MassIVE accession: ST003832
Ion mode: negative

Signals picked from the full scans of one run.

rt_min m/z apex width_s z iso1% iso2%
9.32 351.100 7.5e4 7 - - -
9.32 429.078 4.6e4 13 - - -
9.32 377.009 4.3e4 13 - - -
9.35 386.114 1.1e5 29 - - -
9.35 422.100 7.4e4 13 - - -
9.35 438.024 6.3e4 16 - - -
9.35 352.083 5.2e4 15 - - -
9.35 577.033 5.1e4 22 - - -
9.35 359.014 4.4e4 7 - - -
9.35 433.007 4.3e4 23 - - -
9.35 556.063 3.6e4 7 - - -
9.35 364.042 4.2e5 6 - - -
9.37 350.881 1.8e5 6 - - -
9.37 573.018 5.6e4 10 - - -
9.37 377.000 4.7e4 12 - - -
9.37 292.068 4.4e4 19 - - -
9.37 579.041 3.7e4 13 - - -
9.38 375.015 3.4e5 4 - - -
9.40 587.029 5.8e4 22 - - -
9.40 559.023 4.7e4 17 - - -
9.40 359.220 4.2e4 7 - - -
9.40 533.060 3.2e5 4 - - -
9.40 329.016 2.8e5 4 - - -
9.40 254.006 2.7e5 4 - - -
9.42 565.038 1.8e5 23 - - -
9.42 394.018 1.4e5 23 - - -
9.42 550.060 1.1e5 26 - - -
9.42 452.981 7.0e4 22 - - -
9.42 418.093 5.0e4 13 - - -
9.43 434.970 3.4e5 6 - - -
9.45 358.862 6.0e4 7 - - -
9.45 456.089 5.7e4 16 - - -
9.45 423.079 4.3e4 18 - - -
9.45 571.055 4.9e5 19 1 12 -
9.45 375.015 4.3e5 4 - - -
9.47 557.060 1.2e5 29 - - -
9.47 390.017 6.6e4 26 - - -
9.47 551.056 3.6e4 15 - - -
9.47 346.047 4.7e5 4 - - -
9.47 543.061 3.0e5 20 - - -
9.47 361.058 2.9e5 10 - - -
9.47 583.006 2.5e5 4 - - -
9.49 454.089 8.4e4 18 - - -
9.49 526.073 5.4e4 10 - - -
9.50 72.993 3.4e5 7 - - -
9.50 328.059 2.8e5 10 - - -
9.50 536.078 2.6e5 9 - - -
9.52 688.114 3.7e4 10 - - -
9.52 613.164 3.4e5 4 - - -
9.52 408.060 2.3e5 15 - - -
9.52 505.095 2.2e5 4 - - -
9.54 315.013 1.2e5 10 - - -
9.54 635.147 1.0e5 7 1 20 -
9.54 421.081 8.8e4 37 - - -
9.54 534.080 8.8e4 29 - - -
9.54 436.025 8.0e4 28 - - -
9.54 507.081 5.3e4 34 - - -
9.54 551.070 4.9e4 10 - - -
9.55 373.030 3.2e5 4 - - -
9.55 551.038 1.8e5 4 - - -
9.57 490.095 4.8e4 9 - - -
9.57 391.000 4.7e4 10 - - -
9.57 412.064 4.6e4 9 - - -
9.57 483.113 3.7e4 10 - - -
9.57 243.063 3.6e4 12 - - -
9.57 88.004 4.4e5 59 - - -
9.57 309.082 2.0e5 10 - - -
9.57 353.038 1.6e5 4 - - -
9.59 521.133 3.7e4 9 - - -
9.60 394.069 4.8e5 13 - - -
9.60 504.091 4.5e5 9 - - -
9.60 190.036 3.9e5 21 - - -
9.60 435.079 2.7e5 6 - - -
9.60 407.064 2.6e5 13 - - -
9.60 293.176 1.6e5 4 - - -
9.62 74.025 4.4e5 22 - - -
9.62 665.177 4.1e5 9 1 20 8
9.62 392.038 2.8e5 7 - - -
9.62 536.128 2.7e5 13 1 8 -
9.62 272.089 1.9e5 9 - - -
9.62 376.054 1.7e5 4 - - -
9.64 533.116 4.7e4 22 - - -
9.65 482.109 3.0e5 12 - - -
9.65 556.108 1.9e5 4 - - -
9.65 489.070 1.7e5 15 1 14 -
9.65 238.979 1.4e5 7 - - -
9.67 265.020 1.2e5 4 - - -
9.67 377.043 1.0e5 31 - - -
9.67 348.048 9.3e4 18 - - -
9.69 139.004 2.0e5 6 - - -
9.69 355.053 1.3e5 19 - - -
9.69 315.082 1.1e5 10 - - -
9.69 247.046 1.0e5 4 - - -
9.69 306.058 9.8e4 15 - - -
9.69 369.068 9.7e4 4 - - -
9.71 321.047 1.1e5 19 - - -
9.72 98.025 3.0e5 81 - - -
9.72 360.027 1.5e5 30 - - -
9.72 393.038 1.2e5 4 - - -
9.72 362.027 1.1e5 12 - - -
9.72 246.064 9.2e4 4 - - -
9.72 345.028 8.4e4 16 - - -
9.72 377.999 7.7e4 6 - - -
9.72 481.084 7.1e4 4 - - -
9.74 323.063 4.6e5 31 - - -
9.74 78.959 4.4e5 7 - - -
9.74 255.233 4.1e5 90 - - -
9.74 119.035 3.7e5 55 - - -
9.74 344.061 3.7e5 12 - - -
9.74 168.028 3.1e5 10 - - -
9.74 894.231 2.6e5 9 - - -
9.74 372.039 1.7e5 11 - - -
9.74 409.100 1.4e5 6 - - -
9.74 233.031 1.4e5 4 - - -
9.74 86.025 1.1e5 12 - - -
9.74 395.054 7.8e4 22 - - -
9.74 438.023 7.8e4 4 - - -
9.74 364.054 7.1e4 4 - - -
9.74 288.976 6.6e4 4 - - -
9.74 391.088 6.2e4 6 - - -
9.76 329.113 4.8e5 10 1 18 -
9.76 320.063 1.3e5 12 - - -
9.76 227.202 9.3e4 6 - - -
9.76 688.216 6.6e4 9 1 25 -
9.77 165.020 3.8e5 404 - - -
9.77 505.144 3.1e5 9 1 32 -
9.77 242.080 2.3e5 13 - - -
9.77 95.962 1.5e5 12 - - -
9.77 175.074 1.5e5 6 - - -
9.77 240.052 1.2e5 17 1 7 -
9.77 322.079 1.1e5 7 - - -
9.77 265.020 1.1e5 21 - - -
9.77 225.065 9.1e4 9 - - -
9.77 349.020 7.8e4 7 - - -
9.77 351.094 7.7e4 4 - - -
9.77 370.061 7.5e4 7 - - -
9.77 233.155 7.1e4 7 - - -
9.77 276.073 6.2e4 4 - - -
9.77 361.101 6.2e4 13 - - -
9.77 489.143 6.0e4 4 - - -
9.77 438.071 5.9e4 16 - - -
9.77 318.084 5.8e4 4 - - -
9.77 402.050 5.5e4 6 - - -
9.77 344.049 5.4e4 15 - - -
9.79 339.058 3.9e5 25 - - -
9.79 146.053 4.2e5 9 - - -
9.79 717.193 3.0e5 13 - - -
9.79 337.042 2.6e5 28 - - -
9.79 122.986 2.1e5 16 - - -
9.79 152.012 2.0e5 15 - - -
9.79 130.015 1.7e5 15 - - -
9.79 96.009 1.2e5 60 - - -
9.79 171.140 1.2e5 72 - - -
9.79 143.072 1.1e5 39 - - -
9.79 102.020 9.3e4 85 - - -
9.79 156.031 8.7e4 13 - - -
9.79 313.038 6.7e4 4 - - -
9.79 235.046 6.6e4 4 - - -
9.79 228.065 6.4e4 6 - - -
9.82 145.051 1.3e5 10 - - -
9.82 566.115 1.1e5 6 - - -
9.82 111.020 1.1e5 24 - - -
9.82 303.036 5.8e4 4 - - -
9.82 293.052 5.7e4 7 - - -
9.82 476.083 5.4e4 10 - - -
9.82 394.977 5.3e4 4 - - -
9.82 280.983 5.3e4 4 - - -
9.82 244.986 4.9e4 4 - - -
9.82 254.249 4.7e4 4 - - -
9.82 273.025 4.7e4 3 - - -
9.82 423.078 4.2e4 4 - - -
9.82 331.001 3.8e4 4 - - -
9.84 394.053 2.6e5 56 - - -
9.84 568.131 1.5e5 11 1 34 -
9.84 262.077 9.5e4 4 - - -
9.84 280.036 8.6e4 9 - - -
9.84 112.040 7.0e4 10 - - -
9.84 523.075 5.5e4 6 - - -
9.84 392.098 4.8e4 7 - - -
9.84 287.041 3.9e4 3 - - -
9.86 350.074 4.8e5 14 - - -
9.86 533.139 4.7e4 13 - - -
9.86 334.127 4.7e4 15 - - -
9.87 88.041 2.4e5 15 - - -
9.87 86.001 2.1e5 12 - - -
9.87 283.265 1.0e5 25 - - -
9.87 233.031 8.6e4 15 - - -
9.87 373.024 8.2e4 4 - - -
9.87 277.145 6.9e4 22 - - -
9.87 324.066 6.5e4 18 - - -
9.87 335.004 5.8e4 4 - - -
9.87 361.059 5.0e4 4 - - -
9.87 288.976 4.6e4 4 - - -
9.89 335.043 4.1e5 3 - - -
9.89 311.063 3.0e5 6 - - -
9.89 302.053 2.5e5 13 1 5 -
9.89 332.063 2.4e5 4 - - -
9.89 278.999 2.3e5 31 - - -
9.89 349.042 2.1e5 31 - - -
9.89 330.046 1.3e5 12 - - -
